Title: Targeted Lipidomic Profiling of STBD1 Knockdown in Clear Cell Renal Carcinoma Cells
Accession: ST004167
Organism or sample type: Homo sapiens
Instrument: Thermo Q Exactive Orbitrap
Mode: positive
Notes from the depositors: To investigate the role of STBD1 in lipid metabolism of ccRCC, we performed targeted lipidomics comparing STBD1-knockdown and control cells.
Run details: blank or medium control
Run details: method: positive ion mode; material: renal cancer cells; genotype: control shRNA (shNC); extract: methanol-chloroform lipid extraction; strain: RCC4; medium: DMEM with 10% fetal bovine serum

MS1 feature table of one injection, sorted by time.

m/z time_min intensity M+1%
1499.0675 15.91 2.4e4 -
541.4509 15.91 2.2e4 -
328.3209 15.91 2.0e4 -
1505.0246 15.91 1.9e4 -
1096.9089 15.94 1.2e5 87
878.8178 15.94 7.8e4 -
836.7703 15.94 6.4e4 -
862.7860 15.94 4.8e4 -
904.8331 15.94 4.8e4 -
536.5771 15.94 3.8e4 -
483.4087 15.94 3.8e4 -
1444.0258 15.94 3.5e4 -
1461.0527 15.94 3.3e4 87
245.1382 15.94 3.1e4 -
694.5384 15.94 3.1e4 -
353.1116 15.94 3.1e4 -
265.0033 15.94 2.9e4 -
341.2682 15.94 2.9e4 -
557.4457 15.94 2.8e4 -
262.2527 15.94 2.8e4 -
234.1850 15.94 2.6e4 -
344.3158 15.94 2.5e4 -
850.7832 15.94 2.5e4 -
344.2279 15.94 2.5e4 -
998.8161 15.94 2.5e4 -
258.0975 15.94 2.4e4 -
280.2633 15.94 2.4e4 -
269.1745 15.94 2.2e4 -
286.3102 15.94 2.1e4 -
237.1482 15.94 2.1e4 -
1377.3848 15.96 4.2e5 129
896.7703 15.96 2.9e5 58
901.7259 15.96 2.2e5 70
1391.4005 15.96 2.2e5 136
841.6689 15.96 9.8e4 69
424.3632 15.96 6.9e4 -
589.5196 15.96 4.8e4 -
377.3260 15.96 4.1e4 -
917.7003 15.96 4.1e4 -
243.1226 15.96 3.6e4 -
228.2320 15.96 3.5e4 -
1466.0087 15.96 3.4e4 120
342.8688 15.96 2.5e4 -
219.2106 15.96 2.5e4 -
296.2300 15.96 2.4e4 -
388.2542 15.96 2.3e4 -
235.1689 15.96 2.2e4 -
391.3417 15.96 2.1e4 -
556.8604 15.96 1.8e4 -
851.7100 15.99 3.8e5 67
867.6835 15.99 6.3e4 78
584.4736 15.99 5.5e4 35
930.7900 15.99 2.5e4 -
255.1588 15.99 2.3e4 -
671.4626 15.99 1.9e4 -
309.2058 16.02 2.7e4 -
746.8479 16.04 4.5e5 44
719.5737 16.04 4.4e5 -
369.3516 16.04 2.4e5 -
648.7021 16.04 1.5e5 -
736.5488 16.04 7.1e4 -
893.6997 16.04 6.6e4 49
272.9695 16.04 4.6e4 -
914.8173 16.04 4.1e4 -
916.8314 16.04 3.7e4 -
596.5980 16.04 2.8e4 -
889.7253 16.04 2.8e4 -
503.3196 16.04 2.6e4 -
221.1534 16.04 2.4e4 -
425.3662 16.04 1.8e4 -
877.7257 16.07 4.4e5 65
578.5226 16.07 2.3e5 -
1406.0112 16.07 1.0e5 80
1423.0385 16.07 1.0e5 91
1449.0533 16.07 1.0e5 69
1433.0302 16.07 8.8e4 42
473.2649 16.07 6.8e4 -
910.7867 16.07 5.6e4 74
942.8476 16.07 4.0e4 -
576.4181 16.07 3.9e4 -
459.2490 16.07 3.8e4 -
1497.9737 16.07 3.8e4 120
936.8022 16.07 3.7e4 -
884.7701 16.07 3.7e4 -
1471.9567 16.07 3.6e4 106
915.7407 16.07 3.2e4 -
956.8616 16.07 3.1e4 -
930.8477 16.07 3.1e4 -
314.2770 16.07 2.9e4 -
271.1902 16.07 2.8e4 -
485.4678 16.07 2.5e4 -
272.2582 16.07 2.2e4 -
927.7412 16.10 4.3e5 59
948.8018 16.10 3.3e5 68
953.7573 16.10 2.2e5 55
874.9425 16.10 1.8e5 60
1475.0679 16.10 1.6e5 91
1458.0421 16.10 1.5e5 82
787.6786 16.10 1.2e5 57
1480.0241 16.10 1.2e5 106
1427.9937 16.10 1.1e5 80
1454.0082 16.10 8.2e4 85
614.4840 16.10 6.8e4 -
1000.8319 16.10 6.7e4 81
944.7192 16.10 6.4e4 -
943.7154 16.10 6.4e4 -
974.8170 16.10 6.1e4 78
1449.9774 16.10 5.4e4 94
1005.7886 16.10 4.9e4 86
1523.9886 16.10 4.5e4 89
523.6009 16.10 4.5e4 -
937.8028 16.10 4.3e4 -
239.2003 16.10 3.4e4 -
342.3085 16.10 3.1e4 -
1072.9043 16.10 2.9e4 -
606.5521 16.10 2.2e4 -
223.2054 16.10 2.1e4 -
546.4004 16.10 2.1e4 -
281.1383 16.10 1.9e4 -
225.2089 16.10 1.9e4 -
808.7387 16.12 4.4e5 51
815.7825 16.12 3.0e5 -
813.6943 16.12 3.0e5 60
839.7099 16.12 2.8e5 58
782.7232 16.12 1.8e5 52
468.3899 16.12 8.4e4 33
425.1976 16.12 8.3e4 -
1502.0053 16.12 7.0e4 110
452.3948 16.12 6.7e4 -
439.3819 16.12 4.3e4 -
1476.9920 16.12 3.6e4 -
855.6836 16.12 3.2e4 -
672.5258 16.12 2.5e4 -
213.1482 16.12 2.0e4 -
241.1430 16.12 2.0e4 -
291.1949 16.12 1.9e4 -
279.1952 16.12 1.9e4 -
1453.4031 16.15 4.0e5 85
279.1590 16.15 4.1e4 -
562.4025 16.15 3.7e4 -
979.7722 16.15 3.7e4 71
276.1957 16.15 3.6e4 -
234.2213 16.15 3.4e4 -
690.5062 16.15 3.2e4 -
217.1066 16.15 3.0e4 -
231.1227 16.15 2.4e4 -
211.1691 16.15 2.3e4 -
336.3259 16.15 2.3e4 -
310.2357 16.15 2.2e4 -
213.1847 16.15 2.0e4 -
354.8943 16.15 1.9e4 -
860.7704 16.18 2.1e5 -
865.7258 16.18 1.4e5 64
454.2326 16.18 8.3e4 -
339.2893 16.18 5.4e4 -
227.1275 16.18 4.6e4 -
237.2211 16.18 4.0e4 -
428.3848 16.18 3.4e4 -
261.2210 16.18 2.9e4 -
257.1745 16.18 2.8e4 -
358.3677 16.18 2.3e4 -
298.2740 16.18 2.3e4 -
443.4210 16.18 2.3e4 -
312.2531 16.18 2.1e4 -
228.1048 16.20 6.5e4 -
887.7895 16.20 6.0e4 50
384.3341 16.20 5.2e4 -
283.2630 16.20 4.8e4 -
600.4682 16.20 4.6e4 -
285.2059 16.20 3.8e4 -
568.5667 16.20 2.5e4 -
391.2842 16.25 2.3e5 17
279.2317 16.25 2.2e5 -
341.3048 16.25 1.9e5 -
526.4318 16.25 1.7e5 -
239.1480 16.25 1.5e5 -
512.4162 16.25 1.5e5 -
912.8016 16.25 1.2e5 -
540.4471 16.25 1.2e5 -
870.8316 16.28 4.2e5 -
438.3787 16.28 3.5e5 -
251.2003 16.28 3.4e5 -
339.3452 16.28 3.3e5 -
664.4571 16.28 3.3e5 -
299.2580 16.28 3.1e5 -
274.2739 16.28 2.4e5 -
300.1439 16.28 2.4e5 -
346.3329 16.28 2.4e5 -
355.2836 16.28 1.8e5 -
551.5036 16.30 3.8e5 39
269.2110 16.30 3.6e5 -
327.2527 16.30 2.3e5 -
849.7269 16.30 1.8e5 -
976.8338 16.30 1.7e5 -
286.2375 16.30 1.4e5 -
295.2265 16.30 1.4e5 -
270.2141 16.30 1.2e5 -
255.2317 16.30 1.2e5 -
556.4421 16.30 1.2e5 -
575.5035 16.33 2.6e5 -
1527.4221 16.33 2.4e5 -
605.5504 16.33 2.4e5 -
895.7155 16.33 2.2e5 -
944.8642 16.35 1.4e5 -
601.5194 16.35 1.1e5 -
751.5615 16.35 7.1e4 -
970.8791 16.35 6.8e4 -
1435.0451 16.35 6.2e4 -
420.8848 16.35 5.7e4 -
1028.8645 16.35 5.2e4 -
474.2854 16.38 2.9e4 -
950.8170 16.41 3.6e5 62
955.7720 16.41 1.7e5 -
929.7574 16.41 1.5e5 67
425.1973 16.41 8.0e4 -
440.2168 16.41 5.4e4 -
473.2649 16.41 4.9e4 -
341.2319 16.41 4.7e4 -
685.4354 16.41 4.2e4 -
791.8094 16.41 3.1e4 -
228.2319 16.41 2.9e4 -
477.3800 16.41 2.8e4 -
568.5665 16.41 2.6e4 -
702.5365 16.41 2.6e4 -
261.1305 16.41 2.4e4 -
223.2052 16.41 2.0e4 -
815.7098 16.44 3.6e5 57
369.3514 16.44 2.8e5 33
697.5894 16.44 2.2e5 51
780.7441 16.44 1.0e5 -
437.1935 16.44 7.9e4 -
589.5180 16.44 5.9e4 -
413.2660 16.44 5.7e4 -
537.4879 16.44 5.5e4 -
1002.8472 16.44 5.5e4 -
255.1951 16.44 5.3e4 -
362.9260 16.44 4.5e4 -
483.4084 16.44 4.2e4 -
861.7306 16.44 4.0e4 -
234.2213 16.44 3.7e4 -
226.1798 16.44 3.3e4 -
342.8685 16.44 3.1e4 -
309.2056 16.44 2.5e4 -
502.3740 16.44 2.1e4 -
563.5036 16.46 1.3e5 -
857.6999 16.46 1.2e5 -
883.7162 16.46 1.1e5 -
1036.9257 16.46 1.0e5 -
526.2932 16.46 7.9e4 -
278.8928 16.46 5.9e4 -
806.7598 16.46 5.4e4 -
277.2160 16.46 4.9e4 -
811.7162 16.46 4.5e4 -
554.5873 16.46 4.1e4 -
280.2351 16.46 3.3e4 -
233.1897 16.46 3.2e4 -
262.2526 16.46 3.1e4 -
208.8907 16.46 2.6e4 -
220.9342 16.46 2.5e4 -
265.0031 16.46 2.5e4 -
311.2578 16.46 2.4e4 -
488.3948 16.46 2.4e4 -
263.1638 16.46 2.0e4 -
221.1533 16.46 2.0e4 -
281.1380 16.46 1.9e4 -
983.8040 16.49 3.4e5 64
973.7619 16.49 9.5e4 -
1022.9120 16.49 6.4e4 -
994.8787 16.49 6.1e4 94
218.9195 16.49 5.2e4 -
1010.9095 16.49 5.0e4 -
968.8634 16.49 4.7e4 -
276.1956 16.49 4.3e4 -
665.4601 16.49 4.0e4 -
948.7495 16.49 3.5e4 -
227.2002 16.49 3.5e4 -
408.3682 16.49 3.3e4 -
350.2666 16.49 2.8e4 -
388.2538 16.49 2.6e4 -
400.8270 16.49 2.3e4 -
453.3977 16.49 1.8e4 -
914.8170 16.52 1.7e5 79
381.2976 16.52 3.6e4 -
246.2423 16.52 2.6e4 -
913.7613 16.55 1.5e5 80
837.7305 16.55 5.3e4 -
229.1432 16.55 4.6e4 -
958.8810 16.57 1.9e5 45
267.1951 16.57 1.1e5 -
516.3326 16.57 9.3e4 -
384.3342 16.57 8.1e4 -
584.4735 16.57 7.7e4 -
576.4179 16.57 6.3e4 -
281.2107 16.57 6.0e4 -
243.1226 16.57 4.6e4 -
288.2528 16.57 4.3e4 -
932.8640 16.60 4.3e5 64
523.4720 16.60 3.9e5 -
605.5502 16.60 3.8e5 40
845.6980 16.60 3.4e5 -
867.8194 16.60 3.3e5 -
549.4878 16.60 3.2e5 -
944.8644 16.60 3.0e5 68
986.9103 16.60 3.0e5 -
765.5780 16.60 2.6e5 -
972.8933 16.60 2.3e5 59
502.2930 16.60 2.1e5 -
849.7821 16.60 1.9e5 -
482.4055 16.60 1.9e5 -
939.7159 16.60 1.5e5 -
256.2634 16.60 1.4e5 -
271.2264 16.60 1.4e5 -
828.7858 16.60 1.3e5 -
395.9066 16.60 1.3e5 -
496.4211 16.60 1.1e5 -
1004.8644 16.60 1.1e5 -
237.1845 16.60 1.0e5 -
424.3634 16.60 9.1e4 -
219.1969 16.60 8.1e4 -
281.2472 16.60 8.0e4 -
342.3079 16.60 8.0e4 -
314.2685 16.60 7.7e4 -
358.3671 16.60 7.7e4 -
223.1690 16.60 6.8e4 -
228.1955 16.60 6.7e4 -
299.2214 16.60 6.6e4 -
923.7450 16.63 2.6e5 51
575.5036 16.63 1.5e5 -
966.8479 16.63 1.3e5 78
235.2053 16.63 1.3e5 -
940.8326 16.63 1.2e5 64
407.3327 16.63 1.0e5 -
760.5841 16.63 8.3e4 -
685.5509 16.63 7.7e4 -
265.2522 16.63 6.5e4 -
249.1846 16.63 5.9e4 -
227.1274 16.63 5.6e4 -
285.2057 16.63 5.6e4 -
753.6130 16.63 5.0e4 -
215.1275 16.63 4.8e4 -
628.4995 16.63 4.8e4 -
267.2316 16.63 4.8e4 -
261.2209 16.63 3.8e4 -
910.8223 16.65 3.5e5 78
884.8066 16.65 2.7e5 50
915.7779 16.65 2.2e5 57
241.1797 16.65 5.7e4 -
933.7888 16.68 4.0e5 59
858.7912 16.68 9.5e4 -
330.3361 16.71 3.0e4 -
563.5401 16.73 4.2e5 47
535.5085 16.73 4.2e5 34
985.8191 16.73 3.9e5 59
959.8038 16.73 3.7e5 76
839.7464 16.73 3.6e5 62
921.7880 16.73 3.0e5 -
1006.8792 16.73 2.8e5 82
591.5347 16.73 1.9e5 -
565.5193 16.73 1.9e5 -
589.5554 16.73 9.5e4 -
239.2245 16.73 6.3e4 -
226.1797 16.73 5.4e4 -
278.8929 16.73 4.5e4 -
860.8062 16.76 4.5e5 67
520.5382 16.76 2.7e5 42
561.5242 16.76 2.4e5 43
942.8480 16.76 1.9e5 60
865.7632 16.76 1.7e5 53
929.9842 16.76 1.2e5 79
526.2930 16.76 9.1e4 -
1032.8944 16.76 6.1e4 -
483.4085 16.76 4.8e4 -
265.1796 16.76 4.4e4 -
540.5347 16.76 3.9e4 -
213.1118 16.76 3.9e4 -
245.1379 16.76 3.5e4 -
262.1798 16.76 2.3e4 -
294.9515 16.79 3.7e5 -
219.2103 16.79 1.8e5 -
217.1948 16.79 1.8e5 -
452.3949 16.79 9.9e4 -
523.6005 16.79 8.0e4 -
471.4521 16.79 6.5e4 -
237.2212 16.79 6.2e4 -
255.1951 16.79 6.1e4 -
718.7373 16.79 5.8e4 -
298.2457 16.79 5.6e4 -
408.3680 16.79 4.7e4 -
372.3467 16.79 4.6e4 -
644.4940 16.79 4.6e4 -
246.2425 16.79 3.4e4 -
243.1588 16.79 2.9e4 -
663.4541 16.81 4.4e5 -
502.2929 16.81 1.9e5 -
750.5590 16.81 1.6e5 -
752.5599 16.81 1.4e5 -
253.2161 16.81 1.0e5 -
341.2324 16.81 5.1e4 -
211.1690 16.81 4.3e4 -
419.3153 16.81 4.1e4 -
